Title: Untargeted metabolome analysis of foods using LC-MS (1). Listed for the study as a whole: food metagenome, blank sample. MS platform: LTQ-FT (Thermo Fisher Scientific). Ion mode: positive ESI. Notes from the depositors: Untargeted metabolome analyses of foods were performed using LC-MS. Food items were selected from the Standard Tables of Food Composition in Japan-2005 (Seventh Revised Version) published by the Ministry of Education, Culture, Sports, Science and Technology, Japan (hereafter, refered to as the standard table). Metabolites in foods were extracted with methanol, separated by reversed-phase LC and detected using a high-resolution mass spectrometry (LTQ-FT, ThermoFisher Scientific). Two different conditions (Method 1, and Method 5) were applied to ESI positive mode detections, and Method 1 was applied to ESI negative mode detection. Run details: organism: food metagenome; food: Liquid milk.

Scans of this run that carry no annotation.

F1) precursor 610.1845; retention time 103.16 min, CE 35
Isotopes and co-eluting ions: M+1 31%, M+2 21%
| m/z | rel. int. |
|---|---|
| 220.8252 | 68 |
| 267.0823 | 191 |
| 268.0309 | 113 |
| 281.2151 | 156 |
| 282.1299 | 52 |
| 355.0635 | 999 |
| 356.0750 | 975 |
| 357.1042 | 890 |
| 371.0650 | 43 |
| 372.0447 | 81 |
| 372.8950 | 41 |
| 389.0016 | 40 |
| 489.4749 | 44 |
| 578.1185 | 124 |
| 579.0984 | 56 |
| 593.8468 | 75 |
| 595.1360 | 181 |

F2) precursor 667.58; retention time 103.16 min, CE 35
| m/z | rel. int. |
|---|---|
| 439.5223 | 999 |
| 456.7497 | 119 |
| 457.4268 | 74 |
| 467.5580 | 814 |
| 484.6937 | 122 |
| 485.3315 | 147 |
| 495.5266 | 337 |
| 618.2541 | 41 |
| 649.2740 | 154 |

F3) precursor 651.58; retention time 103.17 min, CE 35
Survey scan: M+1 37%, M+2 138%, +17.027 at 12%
| m/z | rel. int. |
|---|---|
| 293.3302 | 77 |
| 325.2311 | 83 |
| 351.3896 | 122 |
| 368.9275 | 117 |
| 369.6697 | 132 |
| 469.8347 | 64 |
| 497.5263 | 213 |
| 507.2830 | 102 |
| 547.3003 | 104 |
| 554.8324 | 77 |
| 577.5630 | 999 |
| 584.1670 | 98 |
| 591.5760 | 72 |
| 594.7711 | 115 |
| 595.4952 | 148 |
| 602.4174 | 120 |
| 632.9379 | 181 |
| 633.7263 | 416 |

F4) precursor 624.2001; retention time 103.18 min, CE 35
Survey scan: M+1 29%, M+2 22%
| m/z | rel. int. |
|---|---|
| 267.2999 | 315 |
| 319.2157 | 421 |
| 355.1208 | 816 |
| 401.3720 | 153 |
| 417.6577 | 88 |
| 472.6530 | 675 |
| 535.3763 | 179 |
| 553.2653 | 225 |
| 575.0336 | 224 |
| 576.9295 | 194 |
| 578.5676 | 164 |
| 592.2975 | 198 |
| 593.6522 | 270 |
| 605.6407 | 999 |
| 606.5029 | 257 |

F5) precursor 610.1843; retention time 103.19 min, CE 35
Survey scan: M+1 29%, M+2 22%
| m/z | rel. int. |
|---|---|
| 221.1043 | 57 |
| 267.0287 | 194 |
| 268.0704 | 100 |
| 281.1078 | 124 |
| 282.2147 | 52 |
| 355.0383 | 999 |
| 356.1627 | 760 |
| 371.0701 | 66 |
| 371.9536 | 55 |
| 592.9307 | 63 |
| 593.5427 | 45 |

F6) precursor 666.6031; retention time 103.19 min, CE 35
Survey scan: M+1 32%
| m/z | rel. int. |
|---|---|
| 311.7603 | 53 |
| 327.3910 | 55 |
| 328.0490 | 66 |
| 439.5241 | 953 |
| 450.4223 | 42 |
| 456.9464 | 292 |
| 467.4417 | 928 |
| 485.1593 | 393 |
| 495.4980 | 999 |
| 497.5164 | 68 |
| 509.1692 | 56 |
| 513.2062 | 216 |
| 535.8256 | 71 |
| 599.4410 | 46 |
| 621.8772 | 49 |
| 636.3073 | 51 |
| 649.0563 | 136 |
| 649.7578 | 105 |

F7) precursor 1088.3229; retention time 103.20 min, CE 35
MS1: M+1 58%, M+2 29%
| m/z | rel. int. |
|---|---|
| 326.0717 | 237 |
| 356.0111 | 675 |
| 370.7546 | 205 |
| 485.0674 | 205 |
| 689.2607 | 141 |
| 812.0037 | 174 |
| 850.6260 | 285 |
| 852.2279 | 275 |
| 962.5375 | 251 |
| 1021.2252 | 159 |
| 1027.4407 | 787 |
| 1042.7327 | 503 |
| 1057.4430 | 402 |
| 1070.4990 | 999 |

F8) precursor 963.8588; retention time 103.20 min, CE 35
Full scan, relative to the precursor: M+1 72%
| m/z | rel. int. |
|---|---|
| 373.3816 | 57 |
| 429.3486 | 48 |
| 625.4704 | 999 |
| 642.4973 | 111 |
| 643.2019 | 74 |
| 889.8941 | 62 |

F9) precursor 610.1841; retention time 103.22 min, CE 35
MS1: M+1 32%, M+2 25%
| m/z | rel. int. |
|---|---|
| 221.1342 | 54 |
| 267.0013 | 149 |
| 281.1187 | 83 |
| 355.0507 | 999 |
| 370.8875 | 84 |
| 576.8992 | 55 |

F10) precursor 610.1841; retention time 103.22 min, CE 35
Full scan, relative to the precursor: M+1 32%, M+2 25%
| m/z | rel. int. |
|---|---|
| 266.9940 | 156 |
| 267.9851 | 56 |
| 281.0174 | 85 |
| 355.0752 | 999 |
| 356.1249 | 344 |
| 370.9480 | 72 |
| 593.5444 | 41 |

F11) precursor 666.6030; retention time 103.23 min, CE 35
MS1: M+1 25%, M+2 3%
| m/z | rel. int. |
|---|---|
| 327.3069 | 41 |
| 411.2500 | 75 |
| 439.5010 | 535 |
| 457.0280 | 80 |
| 467.4902 | 158 |
| 495.5928 | 999 |
| 512.9874 | 278 |
| 519.2780 | 52 |
| 549.4494 | 49 |
| 607.7133 | 77 |
| 608.7871 | 50 |
| 649.5917 | 81 |

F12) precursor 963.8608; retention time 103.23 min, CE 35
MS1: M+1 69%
| m/z | rel. int. |
|---|---|
| 373.2661 | 107 |
| 429.2317 | 105 |
| 625.4724 | 999 |
| 642.9485 | 306 |
| 665.9383 | 88 |
| 889.9337 | 108 |
| 913.7864 | 41 |

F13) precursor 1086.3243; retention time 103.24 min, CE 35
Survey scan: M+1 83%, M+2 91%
| m/z | rel. int. |
|---|---|
| 428.9772 | 136 |
| 445.0385 | 692 |
| 809.0831 | 999 |
| 846.8749 | 208 |
| 873.4756 | 240 |
| 911.3915 | 124 |
| 956.6783 | 374 |
| 1026.2136 | 136 |
| 1056.7563 | 663 |

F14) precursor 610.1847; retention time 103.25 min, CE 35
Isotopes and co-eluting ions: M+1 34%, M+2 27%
| m/z | rel. int. |
|---|---|
| 221.0192 | 47 |
| 267.1356 | 209 |
| 281.0828 | 65 |
| 355.0826 | 999 |
| 371.0515 | 41 |
| 592.0990 | 44 |

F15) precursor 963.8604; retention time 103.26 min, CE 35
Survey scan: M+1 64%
| m/z | rel. int. |
|---|---|
| 373.4017 | 131 |
| 429.2715 | 102 |
| 624.9257 | 95 |
| 625.6214 | 999 |
| 642.8185 | 217 |
| 643.5692 | 50 |
| 889.8298 | 111 |

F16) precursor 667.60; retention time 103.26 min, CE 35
| m/z | rel. int. |
|---|---|
| 329.1299 | 48 |
| 411.5029 | 320 |
| 495.5315 | 999 |
| 512.4225 | 67 |
| 513.2565 | 211 |
| 649.8324 | 68 |

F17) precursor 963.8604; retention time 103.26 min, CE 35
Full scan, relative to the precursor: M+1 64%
| m/z | rel. int. |
|---|---|
| 429.7377 | 48 |
| 625.4987 | 999 |
| 626.4671 | 807 |
| 642.8353 | 149 |
| 643.6954 | 68 |
| 682.7175 | 44 |
| 889.8704 | 134 |
| 890.9459 | 98 |
| 892.2262 | 41 |

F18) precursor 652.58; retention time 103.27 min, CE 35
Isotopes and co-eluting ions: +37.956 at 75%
| m/z | rel. int. |
|---|---|
| 218.9800 | 167 |
| 247.1969 | 51 |
| 359.3048 | 51 |
| 368.3542 | 65 |
| 369.3168 | 254 |
| 370.2083 | 55 |
| 487.4038 | 102 |
| 564.4719 | 122 |
| 576.9694 | 151 |
| 577.8339 | 154 |
| 578.5007 | 999 |
| 585.6524 | 163 |
| 596.3528 | 324 |
| 602.3735 | 68 |
| 603.5082 | 279 |
| 621.1188 | 51 |
| 634.6093 | 69 |
| 635.5316 | 364 |

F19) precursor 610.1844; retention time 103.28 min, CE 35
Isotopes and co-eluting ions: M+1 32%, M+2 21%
| m/z | rel. int. |
|---|---|
| 267.0876 | 177 |
| 281.1343 | 83 |
| 355.1570 | 999 |
| 371.0260 | 42 |

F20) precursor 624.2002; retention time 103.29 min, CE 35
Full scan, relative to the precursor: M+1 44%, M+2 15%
| m/z | rel. int. |
|---|---|
| 191.9704 | 79 |
| 235.2305 | 65 |
| 267.0358 | 50 |
| 269.0504 | 58 |
| 313.2583 | 51 |
| 355.1130 | 277 |
| 373.2850 | 999 |
| 391.0607 | 358 |
| 414.1107 | 176 |
| 445.4547 | 49 |
| 551.6697 | 45 |
| 563.6956 | 54 |
| 565.4809 | 117 |
| 575.1945 | 102 |
| 576.4724 | 53 |
| 583.3974 | 56 |
| 593.4514 | 132 |
| 606.3901 | 218 |

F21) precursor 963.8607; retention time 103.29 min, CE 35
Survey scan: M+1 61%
| m/z | rel. int. |
|---|---|
| 373.0428 | 128 |
| 429.7057 | 122 |
| 625.4853 | 572 |
| 626.5088 | 999 |
| 636.1430 | 57 |
| 642.2134 | 65 |
| 642.8331 | 83 |
| 643.7949 | 108 |
| 667.5147 | 69 |
| 873.1372 | 41 |
| 890.7204 | 182 |

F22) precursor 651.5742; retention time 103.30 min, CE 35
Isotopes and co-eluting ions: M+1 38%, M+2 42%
| m/z | rel. int. |
|---|---|
| 302.9158 | 88 |
| 369.3654 | 602 |
| 383.2882 | 105 |
| 397.9668 | 107 |
| 515.6081 | 81 |
| 574.8162 | 118 |
| 577.6345 | 779 |
| 578.7039 | 999 |
| 585.2834 | 130 |
| 595.2710 | 238 |
| 596.3237 | 179 |
| 599.3930 | 85 |
| 602.2652 | 83 |
| 608.4671 | 220 |
| 620.7318 | 92 |
| 621.4667 | 91 |
| 633.9905 | 106 |
| 635.7574 | 142 |

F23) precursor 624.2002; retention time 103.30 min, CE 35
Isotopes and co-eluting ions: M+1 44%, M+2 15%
| m/z | rel. int. |
|---|---|
| 307.3261 | 98 |
| 316.3046 | 96 |
| 355.2023 | 333 |
| 356.0981 | 132 |
| 371.3447 | 100 |
| 373.3072 | 999 |
| 374.3880 | 747 |
| 390.7421 | 217 |
| 414.3420 | 130 |
| 415.0300 | 88 |
| 417.0562 | 131 |
| 421.2600 | 93 |
| 559.3196 | 237 |
| 578.9053 | 141 |
| 582.1609 | 135 |
| 595.2324 | 173 |
| 607.6776 | 223 |
| 609.3373 | 113 |

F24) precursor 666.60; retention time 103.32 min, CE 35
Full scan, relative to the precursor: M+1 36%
| m/z | rel. int. |
|---|---|
| 255.2010 | 555 |
| 303.1413 | 514 |
| 319.8971 | 202 |
| 327.8279 | 749 |
| 371.3910 | 300 |
| 412.7794 | 203 |
| 433.6517 | 512 |
| 450.9452 | 281 |
| 554.5923 | 258 |
| 585.3219 | 319 |
| 592.2433 | 238 |
| 595.6151 | 195 |
| 599.6411 | 208 |
| 603.4927 | 489 |
| 617.7354 | 280 |
| 634.5801 | 999 |
| 648.0959 | 916 |
| 648.7026 | 331 |

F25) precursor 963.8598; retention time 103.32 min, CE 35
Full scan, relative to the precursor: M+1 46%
| m/z | rel. int. |
|---|---|
| 373.2850 | 104 |
| 429.3671 | 94 |
| 625.5869 | 999 |
| 626.4819 | 841 |
| 642.8723 | 118 |
| 643.8925 | 141 |
| 645.0010 | 44 |
| 666.0182 | 60 |
| 666.6882 | 85 |
| 889.8734 | 73 |
| 890.8562 | 201 |
| 946.9160 | 40 |

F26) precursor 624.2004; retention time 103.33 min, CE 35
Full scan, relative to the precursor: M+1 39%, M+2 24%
| m/z | rel. int. |
|---|---|
| 255.1420 | 151 |
| 265.0942 | 143 |
| 267.1059 | 474 |
| 268.2409 | 152 |
| 354.0419 | 147 |
| 356.3194 | 390 |
| 371.1633 | 165 |
| 373.1790 | 895 |
| 383.4490 | 363 |
| 391.1956 | 215 |
| 431.2235 | 312 |
| 457.4122 | 163 |
| 462.5087 | 151 |
| 509.3676 | 143 |
| 557.7863 | 180 |
| 575.4861 | 999 |
| 579.3296 | 209 |
| 606.2225 | 271 |

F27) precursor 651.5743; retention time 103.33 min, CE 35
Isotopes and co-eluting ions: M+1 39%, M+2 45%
| m/z | rel. int. |
|---|---|
| 199.1777 | 194 |
| 267.0783 | 145 |
| 273.0941 | 129 |
| 401.1789 | 365 |
| 522.3508 | 163 |
| 556.4284 | 183 |
| 564.8667 | 153 |
| 565.5903 | 152 |
| 578.1234 | 999 |
| 578.8612 | 423 |
| 580.3539 | 130 |
| 585.3867 | 327 |
| 587.5644 | 136 |
| 592.4929 | 190 |
| 595.1358 | 161 |
| 596.4959 | 139 |
| 621.4317 | 209 |
| 634.3316 | 357 |

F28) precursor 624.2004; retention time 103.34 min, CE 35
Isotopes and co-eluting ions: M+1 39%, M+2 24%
| m/z | rel. int. |
|---|---|
| 287.1419 | 102 |
| 355.9727 | 311 |
| 357.2798 | 71 |
| 373.0919 | 999 |
| 374.2220 | 375 |
| 381.2264 | 73 |
| 474.7126 | 93 |
| 495.3992 | 134 |
| 520.6533 | 54 |
| 555.4511 | 96 |
| 565.6428 | 153 |
| 568.4858 | 101 |
| 570.2584 | 183 |
| 591.0776 | 116 |
| 595.5899 | 329 |
| 607.4131 | 257 |
| 608.6928 | 255 |
| 609.4804 | 95 |

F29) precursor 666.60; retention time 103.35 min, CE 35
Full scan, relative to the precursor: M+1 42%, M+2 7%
| m/z | rel. int. |
|---|---|
| 193.1298 | 430 |
| 207.1146 | 999 |
| 278.0577 | 530 |
| 324.1571 | 470 |
| 327.2937 | 624 |
| 493.4003 | 276 |
| 534.5229 | 353 |
| 539.1658 | 447 |
| 560.8630 | 281 |
| 581.0425 | 480 |
| 605.4019 | 484 |
| 610.3568 | 423 |
| 617.5645 | 942 |
| 648.3158 | 673 |
| 649.5961 | 471 |

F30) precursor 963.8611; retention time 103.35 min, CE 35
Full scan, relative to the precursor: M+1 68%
| m/z | rel. int. |
|---|---|
| 429.2856 | 109 |
| 447.9748 | 97 |
| 625.4643 | 999 |
| 626.5988 | 980 |
| 643.7203 | 393 |
| 644.4835 | 194 |
| 663.2208 | 68 |
| 681.4040 | 51 |
| 715.3813 | 48 |
| 797.7989 | 55 |
| 878.6476 | 52 |
| 889.8563 | 117 |
| 890.9091 | 69 |

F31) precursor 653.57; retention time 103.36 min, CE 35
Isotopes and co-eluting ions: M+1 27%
| m/z | rel. int. |
|---|---|
| 219.2001 | 752 |
| 243.0753 | 329 |
| 319.1631 | 403 |
| 345.1910 | 426 |
| 349.2045 | 462 |
| 371.6733 | 437 |
| 372.9333 | 239 |
| 396.3825 | 480 |
| 397.2370 | 478 |
| 401.4362 | 784 |
| 419.3325 | 166 |
| 492.8406 | 296 |
| 579.6254 | 899 |
| 583.5496 | 250 |
| 600.2526 | 459 |
| 608.2114 | 253 |
| 625.2450 | 403 |
| 635.8239 | 999 |

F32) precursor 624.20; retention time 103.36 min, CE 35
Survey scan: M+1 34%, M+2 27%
| m/z | rel. int. |
|---|---|
| 266.9426 | 276 |
| 355.2110 | 725 |
| 356.3679 | 131 |
| 373.2551 | 879 |
| 390.9048 | 481 |
| 414.0072 | 522 |
| 432.3477 | 415 |
| 453.3539 | 592 |
| 521.5030 | 300 |
| 522.3487 | 288 |
| 546.5372 | 244 |
| 551.4708 | 259 |
| 561.1099 | 364 |
| 574.9965 | 313 |
| 606.6756 | 999 |
| 607.8231 | 337 |

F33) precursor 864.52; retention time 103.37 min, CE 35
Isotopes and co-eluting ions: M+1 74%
| m/z | rel. int. |
|---|---|
| 281.2110 | 83 |
| 355.1086 | 374 |
| 370.8958 | 151 |
| 429.1270 | 72 |
| 507.3391 | 62 |
| 523.2413 | 61 |
| 551.6046 | 60 |
| 657.3577 | 79 |
| 728.1126 | 56 |
| 743.2502 | 610 |
| 743.9103 | 81 |
| 759.3381 | 85 |
| 765.9838 | 50 |
| 796.5939 | 78 |
| 819.0697 | 46 |
| 833.3659 | 57 |
| 846.1454 | 83 |
| 847.3552 | 999 |

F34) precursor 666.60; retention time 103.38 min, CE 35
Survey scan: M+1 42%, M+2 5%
| m/z | rel. int. |
|---|---|
| 327.3983 | 463 |
| 328.3317 | 554 |
| 385.2650 | 276 |
| 516.3685 | 309 |
| 553.3290 | 180 |
| 567.2126 | 269 |
| 568.4814 | 153 |
| 575.4324 | 139 |
| 581.1338 | 342 |
| 596.5073 | 172 |
| 599.4550 | 124 |
| 606.5177 | 270 |
| 608.5400 | 166 |
| 617.2704 | 646 |
| 624.1715 | 235 |
| 635.5581 | 430 |
| 648.1027 | 999 |
| 649.0093 | 372 |

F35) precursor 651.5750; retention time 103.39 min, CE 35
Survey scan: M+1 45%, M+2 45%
| m/z | rel. int. |
|---|---|
| 229.8608 | 244 |
| 248.1366 | 254 |
| 286.8677 | 299 |
| 319.1398 | 224 |
| 350.8992 | 181 |
| 369.1716 | 479 |
| 370.0692 | 639 |
| 373.2609 | 227 |
| 383.3616 | 999 |
| 401.0648 | 316 |
| 443.4163 | 190 |
| 461.4399 | 222 |
| 471.5543 | 204 |
| 578.6583 | 624 |
| 583.0966 | 293 |
| 597.2595 | 203 |
| 604.2487 | 759 |
| 635.7887 | 784 |

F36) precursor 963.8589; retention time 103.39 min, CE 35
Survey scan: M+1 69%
| m/z | rel. int. |
|---|---|
| 391.1934 | 51 |
| 431.2701 | 72 |
| 470.6559 | 40 |
| 545.4501 | 50 |
| 625.5875 | 999 |
| 626.6278 | 693 |
| 642.9237 | 66 |
| 643.7475 | 118 |
| 879.2541 | 55 |
| 890.8806 | 201 |

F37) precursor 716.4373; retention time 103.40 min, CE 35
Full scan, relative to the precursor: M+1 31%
| m/z | rel. int. |
|---|---|
| 400.8402 | 44 |
| 417.2060 | 53 |
| 463.2243 | 82 |
| 507.2077 | 46 |
| 595.2891 | 190 |
| 698.7222 | 180 |
| 699.3842 | 999 |

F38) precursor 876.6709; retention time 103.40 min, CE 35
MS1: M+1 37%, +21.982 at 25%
| m/z | rel. int. |
|---|---|
| 401.0265 | 303 |
| 431.4598 | 351 |
| 454.3011 | 316 |
| 543.3693 | 584 |
| 561.3942 | 294 |
| 583.6881 | 254 |
| 737.3369 | 447 |
| 760.9483 | 182 |
| 764.4514 | 137 |
| 765.1481 | 341 |
| 792.6782 | 161 |
| 806.5665 | 262 |
| 809.3832 | 270 |
| 816.1774 | 152 |
| 828.0457 | 999 |
| 831.7025 | 378 |
| 844.9886 | 677 |
| 858.9967 | 436 |

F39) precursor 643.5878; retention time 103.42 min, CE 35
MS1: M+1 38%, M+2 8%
| m/z | rel. int. |
|---|---|
| 237.1597 | 183 |
| 266.0398 | 211 |
| 268.0435 | 329 |
| 287.8674 | 269 |
| 404.4158 | 182 |
| 434.1328 | 159 |
| 450.2152 | 170 |
| 456.3790 | 188 |
| 507.4601 | 282 |
| 508.3197 | 166 |
| 543.6180 | 294 |
| 546.5530 | 155 |
| 587.4069 | 295 |
| 594.3158 | 274 |
| 607.2737 | 391 |
| 612.4407 | 999 |
| 625.6042 | 642 |
| 626.6076 | 177 |

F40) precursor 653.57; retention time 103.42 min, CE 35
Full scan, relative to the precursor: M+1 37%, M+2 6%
| m/z | rel. int. |
|---|---|
| 268.9927 | 88 |
| 287.1787 | 100 |
| 313.3218 | 215 |
| 354.2658 | 88 |
| 369.3591 | 336 |
| 383.3896 | 220 |
| 389.1650 | 168 |
| 400.0557 | 75 |
| 401.1255 | 173 |
| 450.3165 | 152 |
| 478.5003 | 114 |
| 503.2942 | 99 |
| 522.8187 | 135 |
| 561.1578 | 89 |
| 593.8843 | 134 |
| 617.1498 | 178 |
| 621.8505 | 99 |
| 635.5232 | 999 |

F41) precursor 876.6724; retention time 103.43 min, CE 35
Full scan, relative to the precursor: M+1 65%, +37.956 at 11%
| m/z | rel. int. |
|---|---|
| 343.3922 | 216 |
| 389.0152 | 314 |
| 428.0956 | 166 |
| 431.3840 | 165 |
| 518.3829 | 323 |
| 551.0508 | 595 |
| 565.3235 | 293 |
| 583.3090 | 199 |
| 669.6202 | 541 |
| 675.5745 | 369 |
| 769.3266 | 820 |
| 775.8475 | 761 |
| 801.1072 | 438 |
| 802.7194 | 339 |
| 826.6649 | 168 |
| 857.3740 | 999 |
| 858.7541 | 339 |
| 859.7149 | 323 |

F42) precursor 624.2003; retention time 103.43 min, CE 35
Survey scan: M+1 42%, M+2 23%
| m/z | rel. int. |
|---|---|
| 287.1888 | 374 |
| 341.1459 | 394 |
| 345.2451 | 369 |
| 355.2031 | 870 |
| 356.2690 | 333 |
| 390.7917 | 550 |
| 391.6819 | 599 |
| 433.2813 | 375 |
| 463.2426 | 493 |
| 507.0450 | 512 |
| 509.5329 | 347 |
| 519.5395 | 425 |
| 547.7058 | 388 |
| 569.6125 | 480 |
| 575.2812 | 826 |
| 576.4346 | 490 |
| 581.0826 | 561 |
| 607.6060 | 999 |

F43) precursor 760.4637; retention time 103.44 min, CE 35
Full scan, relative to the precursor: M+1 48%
| m/z | rel. int. |
|---|---|
| 257.9790 | 41 |
| 403.1361 | 46 |
| 535.5280 | 112 |
| 549.1596 | 57 |
| 552.0917 | 84 |
| 567.3032 | 60 |
| 611.0854 | 64 |
| 634.3444 | 62 |
| 655.1312 | 81 |
| 678.4681 | 58 |
| 728.3288 | 49 |
| 741.7622 | 121 |
| 743.2868 | 999 |

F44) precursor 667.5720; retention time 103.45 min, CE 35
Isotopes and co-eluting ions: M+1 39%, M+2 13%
| m/z | rel. int. |
|---|---|
| 411.3378 | 320 |
| 429.1167 | 66 |
| 495.5666 | 999 |
| 513.2097 | 235 |
| 535.1384 | 45 |

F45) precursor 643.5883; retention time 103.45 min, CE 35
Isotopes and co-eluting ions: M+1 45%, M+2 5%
| m/z | rel. int. |
|---|---|
| 231.1157 | 116 |
| 285.9911 | 149 |
| 355.2538 | 169 |
| 372.1301 | 359 |
| 430.1611 | 125 |
| 462.1328 | 206 |
| 463.2647 | 236 |
| 474.7634 | 242 |
| 490.1599 | 202 |
| 508.2799 | 559 |
| 578.3480 | 194 |
| 583.5080 | 173 |
| 594.1929 | 362 |
| 597.3263 | 243 |
| 607.5244 | 203 |
| 612.1468 | 450 |
| 625.4658 | 999 |
| 626.3986 | 418 |

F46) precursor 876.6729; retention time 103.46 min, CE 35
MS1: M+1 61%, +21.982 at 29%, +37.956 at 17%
| m/z | rel. int. |
|---|---|
| 353.0679 | 518 |
| 375.2369 | 317 |
| 441.4988 | 99 |
| 501.9002 | 99 |
| 631.4406 | 232 |
| 645.6398 | 169 |
| 701.5627 | 102 |
| 757.0439 | 627 |
| 788.9979 | 365 |
| 816.5611 | 550 |
| 827.5334 | 221 |
| 832.5751 | 478 |
| 838.5718 | 274 |
| 841.3061 | 201 |
| 844.7767 | 698 |
| 858.3692 | 423 |
| 859.3580 | 999 |

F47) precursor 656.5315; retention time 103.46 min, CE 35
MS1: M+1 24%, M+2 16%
| m/z | rel. int. |
|---|---|
| 219.1202 | 68 |
| 225.1702 | 71 |
| 287.1385 | 72 |
| 309.3719 | 86 |
| 327.3663 | 55 |
| 339.2747 | 69 |
| 373.2500 | 64 |
| 388.8470 | 90 |
| 396.3905 | 55 |
| 419.2797 | 51 |
| 445.8459 | 92 |
| 446.9002 | 204 |
| 571.6467 | 240 |
| 607.2115 | 208 |
| 623.4312 | 103 |
| 625.1398 | 108 |
| 637.5613 | 52 |
| 639.2841 | 999 |

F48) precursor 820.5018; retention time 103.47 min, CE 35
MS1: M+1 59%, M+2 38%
| m/z | rel. int. |
|---|---|
| 311.1844 | 53 |
| 395.2525 | 116 |
| 520.7368 | 59 |
| 595.3298 | 51 |
| 655.5397 | 80 |
| 671.4998 | 58 |
| 699.2133 | 467 |
| 760.9910 | 90 |
| 771.2154 | 91 |
| 803.2945 | 999 |

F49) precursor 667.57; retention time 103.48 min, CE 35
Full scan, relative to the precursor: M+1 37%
| m/z | rel. int. |
|---|---|
| 411.4977 | 455 |
| 429.1522 | 86 |
| 495.5100 | 999 |
| 512.9835 | 241 |
| 649.7488 | 58 |

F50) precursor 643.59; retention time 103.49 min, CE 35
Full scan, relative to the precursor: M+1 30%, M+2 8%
| m/z | rel. int. |
|---|---|
| 223.9691 | 193 |
| 390.4666 | 332 |
| 420.7864 | 133 |
| 507.1042 | 263 |
| 508.5972 | 417 |
| 556.4753 | 250 |
| 565.3869 | 317 |
| 566.9623 | 317 |
| 573.3674 | 455 |
| 594.7764 | 376 |
| 607.9951 | 396 |
| 612.2450 | 999 |
| 625.6002 | 714 |
| 626.4170 | 587 |

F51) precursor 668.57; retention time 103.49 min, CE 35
| m/z | rel. int. |
|---|---|
| 411.4581 | 238 |
| 430.1928 | 140 |
| 495.4581 | 623 |
| 496.4559 | 999 |
| 513.2599 | 329 |
| 514.2086 | 187 |
| 535.5253 | 89 |
| 540.7174 | 43 |
| 586.9957 | 54 |
| 608.6165 | 71 |
| 619.2727 | 125 |
| 637.0252 | 72 |

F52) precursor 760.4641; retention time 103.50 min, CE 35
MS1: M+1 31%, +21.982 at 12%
| m/z | rel. int. |
|---|---|
| 286.9472 | 41 |
| 310.7963 | 56 |
| 352.9616 | 47 |
| 357.3677 | 56 |
| 373.1913 | 150 |
| 445.2598 | 139 |
| 507.3831 | 94 |
| 523.0451 | 94 |
| 611.1779 | 210 |
| 639.2932 | 128 |
| 689.6931 | 91 |
| 690.6816 | 49 |
| 699.4758 | 54 |
| 715.0897 | 135 |
| 728.1304 | 80 |
| 741.8723 | 69 |
| 743.2200 | 999 |
| 744.1407 | 56 |

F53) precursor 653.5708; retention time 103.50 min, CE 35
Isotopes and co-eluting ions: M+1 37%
| m/z | rel. int. |
|---|---|
| 187.1559 | 346 |
| 268.8237 | 180 |
| 341.1789 | 457 |
| 381.3309 | 212 |
| 383.0021 | 801 |
| 383.7048 | 444 |
| 389.3846 | 368 |
| 407.3565 | 216 |
| 509.4379 | 282 |
| 511.2233 | 185 |
| 569.3860 | 494 |
| 573.2925 | 366 |
| 584.1447 | 255 |
| 605.6280 | 537 |
| 611.5355 | 226 |
| 623.3845 | 277 |
| 636.4691 | 999 |
| 637.6402 | 281 |

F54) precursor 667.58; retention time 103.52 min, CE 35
| m/z | rel. int. |
|---|---|
| 411.4146 | 378 |
| 429.2322 | 45 |
| 495.5331 | 999 |
| 513.0231 | 220 |
| 523.5136 | 117 |
| 636.1430 | 42 |
| 649.4556 | 66 |

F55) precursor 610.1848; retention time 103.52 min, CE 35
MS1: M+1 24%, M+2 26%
| m/z | rel. int. |
|---|---|
| 221.0673 | 81 |
| 222.9586 | 69 |
| 267.0889 | 93 |
| 268.0751 | 181 |
| 281.0317 | 175 |
| 355.1522 | 922 |
| 356.1226 | 999 |
| 357.1237 | 836 |
| 370.8773 | 76 |
| 372.0429 | 111 |
| 373.0764 | 83 |
| 414.8519 | 83 |
| 535.7156 | 87 |
| 562.4926 | 95 |
| 578.8622 | 153 |
| 593.5345 | 119 |
| 595.0067 | 475 |
| 595.6119 | 282 |

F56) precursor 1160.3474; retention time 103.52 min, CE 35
| m/z | rel. int. |
|---|---|
| 340.9761 | 342 |
| 428.7314 | 202 |
| 429.9456 | 256 |
| 471.3879 | 122 |
| 590.9791 | 899 |
| 670.4692 | 463 |
| 705.5583 | 323 |
| 804.9982 | 476 |
| 904.5425 | 649 |
| 909.8560 | 148 |
| 916.8333 | 824 |
| 919.3269 | 709 |
| 1000.9625 | 403 |
| 1012.2640 | 350 |
| 1063.3986 | 266 |
| 1103.9948 | 514 |
| 1111.4258 | 999 |
| 1124.1322 | 533 |

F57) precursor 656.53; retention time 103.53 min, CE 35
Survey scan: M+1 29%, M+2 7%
| m/z | rel. int. |
|---|---|
| 237.2719 | 78 |
| 281.3483 | 143 |
| 339.3896 | 79 |
| 385.6685 | 131 |
| 388.9282 | 223 |
| 447.4012 | 146 |
| 471.4793 | 74 |
| 489.0463 | 81 |
| 507.3238 | 77 |
| 563.2384 | 146 |
| 571.7592 | 111 |
| 589.3868 | 78 |
| 595.1590 | 173 |
| 607.4203 | 91 |
| 621.3079 | 98 |
| 625.1290 | 87 |
| 638.8615 | 879 |
| 639.5942 | 999 |

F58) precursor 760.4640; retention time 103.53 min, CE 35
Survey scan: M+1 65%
| m/z | rel. int. |
|---|---|
| 327.1732 | 45 |
| 639.3558 | 131 |
| 661.4211 | 51 |
| 699.4626 | 44 |
| 724.8154 | 91 |
| 742.5161 | 112 |
| 743.3221 | 999 |

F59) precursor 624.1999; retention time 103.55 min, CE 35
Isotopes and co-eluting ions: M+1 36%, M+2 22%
| m/z | rel. int. |
|---|---|
| 203.0849 | 210 |
| 215.8563 | 228 |
| 223.2253 | 207 |
| 244.0356 | 235 |
| 284.9926 | 384 |
| 331.2706 | 210 |
| 355.0182 | 223 |
| 465.1042 | 159 |
| 536.5966 | 195 |
| 556.6103 | 193 |
| 565.5385 | 184 |
| 568.3000 | 477 |
| 574.3121 | 484 |
| 575.1464 | 243 |
| 591.4073 | 180 |
| 593.3383 | 150 |
| 605.6166 | 999 |
| 606.4913 | 420 |

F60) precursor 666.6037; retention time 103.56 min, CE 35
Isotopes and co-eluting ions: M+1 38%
| m/z | rel. int. |
|---|---|
| 383.2739 | 242 |
| 411.4444 | 999 |
| 428.9576 | 105 |
| 467.1082 | 54 |
| 480.4005 | 79 |
| 495.5969 | 919 |
| 512.8453 | 178 |
| 519.2491 | 119 |
| 521.1003 | 90 |
| 523.6772 | 854 |
| 540.9248 | 112 |
| 543.5033 | 56 |
| 562.9801 | 76 |
| 597.9576 | 107 |
| 607.2844 | 85 |
| 611.4272 | 95 |
| 625.5242 | 155 |
| 635.9402 | 192 |

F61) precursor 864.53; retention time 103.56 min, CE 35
| m/z | rel. int. |
|---|---|
| 266.9899 | 55 |
| 281.1565 | 63 |
| 341.2747 | 51 |
| 355.1177 | 141 |
| 371.0065 | 122 |
| 428.8382 | 70 |
| 445.0637 | 54 |
| 460.8477 | 48 |
| 477.4581 | 59 |
| 489.1315 | 46 |
| 639.2809 | 80 |
| 725.0227 | 59 |
| 743.3117 | 602 |
| 781.7562 | 64 |
| 803.2247 | 73 |
| 814.6439 | 53 |
| 832.3784 | 91 |
| 847.2744 | 999 |

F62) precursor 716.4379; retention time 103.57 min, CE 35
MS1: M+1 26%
| m/z | rel. int. |
|---|---|
| 249.2936 | 43 |
| 313.2980 | 63 |
| 365.3738 | 46 |
| 455.4099 | 68 |
| 506.9795 | 41 |
| 565.0607 | 93 |
| 593.0079 | 51 |
| 595.4474 | 131 |
| 610.9879 | 53 |
| 653.6307 | 67 |
| 655.4506 | 130 |
| 661.7254 | 43 |
| 666.4740 | 54 |
| 667.7022 | 48 |
| 684.4136 | 67 |
| 699.3646 | 999 |

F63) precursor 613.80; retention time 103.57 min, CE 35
| m/z | rel. int. |
|---|---|
| 284.7489 | 233 |
| 324.9617 | 180 |
| 346.0930 | 290 |
| 350.8578 | 203 |
| 355.0251 | 433 |
| 356.1542 | 596 |
| 357.1299 | 842 |
| 358.0801 | 498 |
| 359.2138 | 163 |
| 372.0651 | 209 |
| 479.2472 | 426 |
| 483.1856 | 139 |
| 500.4144 | 136 |
| 546.6490 | 161 |
| 572.5794 | 147 |
| 580.0569 | 226 |
| 582.9706 | 142 |
| 596.2895 | 999 |

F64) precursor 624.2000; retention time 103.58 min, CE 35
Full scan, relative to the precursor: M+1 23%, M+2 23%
| m/z | rel. int. |
|---|---|
| 259.2647 | 252 |
| 353.0334 | 367 |
| 355.0138 | 425 |
| 371.6793 | 486 |
| 385.4586 | 275 |
| 424.2040 | 462 |
| 472.4122 | 362 |
| 553.4136 | 352 |
| 556.8605 | 381 |
| 562.5812 | 312 |
| 564.5319 | 451 |
| 573.3199 | 999 |
| 577.7120 | 272 |
| 584.2104 | 259 |
| 587.8228 | 260 |
| 595.5577 | 354 |
| 605.6508 | 967 |
| 606.5305 | 976 |

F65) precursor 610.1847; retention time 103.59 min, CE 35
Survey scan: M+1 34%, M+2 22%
| m/z | rel. int. |
|---|---|
| 266.9858 | 111 |
| 281.1054 | 54 |
| 281.9601 | 123 |
| 355.0504 | 999 |
| 356.0475 | 283 |
| 371.1935 | 61 |
| 372.1564 | 60 |
| 544.6120 | 47 |
| 579.5717 | 41 |

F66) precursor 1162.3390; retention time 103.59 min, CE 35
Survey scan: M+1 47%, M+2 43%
| m/z | rel. int. |
|---|---|
| 429.1783 | 774 |
| 527.5611 | 244 |
| 740.8010 | 296 |
| 825.3518 | 129 |
| 833.5852 | 581 |
| 848.5188 | 500 |
| 926.7755 | 310 |
| 927.5796 | 649 |
| 1018.4167 | 391 |
| 1070.9202 | 372 |
| 1086.0583 | 611 |
| 1115.4166 | 523 |
| 1125.3015 | 999 |
| 1128.0627 | 276 |

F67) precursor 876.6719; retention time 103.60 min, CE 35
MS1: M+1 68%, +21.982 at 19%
| m/z | rel. int. |
|---|---|
| 355.3138 | 412 |
| 361.0865 | 259 |
| 429.2480 | 244 |
| 475.5079 | 351 |
| 536.0701 | 290 |
| 647.7141 | 234 |
| 651.4506 | 378 |
| 701.9249 | 276 |
| 755.3490 | 281 |
| 756.5341 | 229 |
| 784.8589 | 313 |
| 785.8760 | 396 |
| 800.7864 | 357 |
| 809.4592 | 372 |
| 813.7443 | 346 |
| 828.7079 | 499 |
| 859.3023 | 999 |
| 860.3668 | 617 |

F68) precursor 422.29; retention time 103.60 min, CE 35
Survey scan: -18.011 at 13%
| m/z | rel. int. |
|---|---|
| 136.8549 | 75 |
| 183.1663 | 52 |
| 195.1877 | 62 |
| 207.9628 | 78 |
| 213.2014 | 69 |
| 251.2850 | 44 |
| 253.1585 | 81 |
| 257.0632 | 53 |
| 262.2461 | 54 |
| 287.2856 | 59 |
| 337.2343 | 500 |
| 351.3423 | 51 |
| 355.3561 | 330 |
| 359.0989 | 55 |
| 373.0270 | 265 |
| 377.2230 | 124 |
| 391.2499 | 999 |
| 404.2054 | 733 |

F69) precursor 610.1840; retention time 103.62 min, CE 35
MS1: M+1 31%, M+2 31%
| m/z | rel. int. |
|---|---|
| 221.0863 | 43 |
| 222.1793 | 55 |
| 267.2261 | 138 |
| 268.1949 | 123 |
| 281.1378 | 86 |
| 355.0596 | 999 |
| 356.1541 | 745 |
| 371.0673 | 59 |
| 561.4926 | 60 |
| 579.4774 | 46 |
| 592.5084 | 129 |
| 593.3795 | 105 |

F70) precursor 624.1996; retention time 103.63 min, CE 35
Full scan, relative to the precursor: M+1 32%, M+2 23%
| m/z | rel. int. |
|---|---|
| 198.9991 | 187 |
| 345.1566 | 134 |
| 491.3195 | 198 |
| 497.5934 | 151 |
| 502.3232 | 167 |
| 550.2861 | 218 |
| 552.9709 | 395 |
| 555.9609 | 184 |
| 557.2191 | 236 |
| 563.4598 | 131 |
| 573.5275 | 142 |
| 575.4680 | 287 |
| 577.4215 | 138 |
| 578.4738 | 214 |
| 588.3068 | 150 |
| 596.4931 | 326 |
| 605.3516 | 328 |
| 606.5110 | 999 |

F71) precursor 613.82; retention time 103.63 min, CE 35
| m/z | rel. int. |
|---|---|
| 269.0509 | 174 |
| 355.4223 | 135 |
| 356.3273 | 259 |
| 357.1459 | 939 |
| 358.0378 | 788 |
| 359.1036 | 115 |
| 375.2288 | 222 |
| 390.2457 | 159 |
| 490.4413 | 154 |
| 523.2298 | 108 |
| 564.2259 | 98 |
| 568.0067 | 104 |
| 582.1011 | 223 |
| 583.2828 | 375 |
| 586.3918 | 107 |
| 595.2847 | 177 |
| 596.3340 | 999 |
| 597.5148 | 102 |

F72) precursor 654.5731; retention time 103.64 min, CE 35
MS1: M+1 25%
| m/z | rel. int. |
|---|---|
| 225.1754 | 52 |
| 265.0327 | 75 |
| 269.2690 | 44 |
| 291.0057 | 59 |
| 331.0046 | 89 |
| 389.1084 | 109 |
| 446.8483 | 59 |
| 535.2399 | 71 |
| 593.1396 | 44 |
| 606.9857 | 82 |
| 611.0821 | 80 |
| 637.8005 | 138 |
| 639.1683 | 999 |

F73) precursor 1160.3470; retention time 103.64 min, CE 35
| m/z | rel. int. |
|---|---|
| 445.0399 | 141 |
| 498.2204 | 157 |
| 503.7880 | 481 |
| 607.1216 | 466 |
| 627.7139 | 986 |
| 689.6204 | 317 |
| 730.4281 | 621 |
| 774.7921 | 904 |
| 840.8584 | 187 |
| 900.4146 | 329 |
| 907.1742 | 322 |
| 989.7194 | 171 |
| 1031.8381 | 999 |
| 1103.6819 | 188 |

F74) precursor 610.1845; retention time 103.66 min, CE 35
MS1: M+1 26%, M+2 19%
| m/z | rel. int. |
|---|---|
| 267.1289 | 130 |
| 281.1329 | 46 |
| 355.1413 | 999 |
| 576.9291 | 54 |
| 591.4860 | 93 |
| 592.5707 | 55 |
